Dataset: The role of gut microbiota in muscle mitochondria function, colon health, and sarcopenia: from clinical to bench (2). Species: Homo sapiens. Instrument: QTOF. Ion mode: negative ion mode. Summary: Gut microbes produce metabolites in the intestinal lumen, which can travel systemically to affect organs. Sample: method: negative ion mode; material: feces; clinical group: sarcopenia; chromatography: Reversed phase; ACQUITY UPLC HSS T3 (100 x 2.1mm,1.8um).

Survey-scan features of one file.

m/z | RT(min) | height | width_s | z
301.975 | 3.67 | 5.2e2 | 3 | -
309.927 | 3.67 | 4.9e2 | 4 | -
360.991 | 3.67 | 4.1e2 | 2 | -
225.011 | 3.67 | 3.7e2 | 2 | -
280.003 | 3.67 | 3.3e2 | 2 | -
331.887 | 3.67 | 3.2e2 | 2 | -
129.056 | 3.67 | 2.7e2 | 8 | -
285.005 | 3.67 | 1.2e3 | 3 | -
321.145 | 3.67 | 7.9e2 | 3 | -
349.941 | 3.67 | 5.6e2 | 4 | -
352.916 | 3.67 | 5.2e2 | 4 | -
328.993 | 3.67 | 4.8e2 | 2 | -
243.124 | 3.67 | 4.2e2 | 6 | -
146.025 | 3.67 | 3.4e2 | 2 | -
356.019 | 3.67 | 3.2e2 | 2 | -
166.833 | 3.67 | 2.6e2 | 6 | -
299.001 | 3.68 | 4.3e2 | 5 | -
351.938 | 3.68 | 3.3e2 | 4 | -
341.091 | 3.68 | 3.3e2 | 4 | -
511.053 | 3.69 | 1.0e3 | 5 | -
177.019 | 3.69 | 3.8e2 | 2 | -
258.819 | 3.69 | 3.1e2 | 6 | -
241.108 | 3.70 | 6.5e2 | 4 | -
149.061 | 3.70 | 4.3e2 | 3 | -
241.144 | 3.70 | 4.0e2 | 2 | -
355.186 | 3.71 | 5.0e2 | 4 | -
323.161 | 3.72 | 7.2e2 | 2 | -
287.187 | 3.72 | 5.4e2 | 2 | -
245.895 | 3.74 | 4.1e2 | 8 | -
355.104 | 3.74 | 4.1e2 | 2 | -
165.913 | 3.75 | 4.4e2 | 14 | -
321.905 | 3.75 | 3.2e2 | 4 | -
269.914 | 3.75 | 3.2e2 | 7 | -
166.866 | 3.76 | 4.6e2 | 72 | -
327.087 | 3.76 | 3.5e2 | 3 | -
183.103 | 3.77 | 1.2e3 | 3 | -
111.082 | 3.77 | 9.8e2 | 2 | -
195.063 | 3.77 | 6.1e2 | 2 | -
206.082 | 3.77 | 5.8e2 | 3 | -
261.134 | 3.77 | 5.3e2 | 8 | -
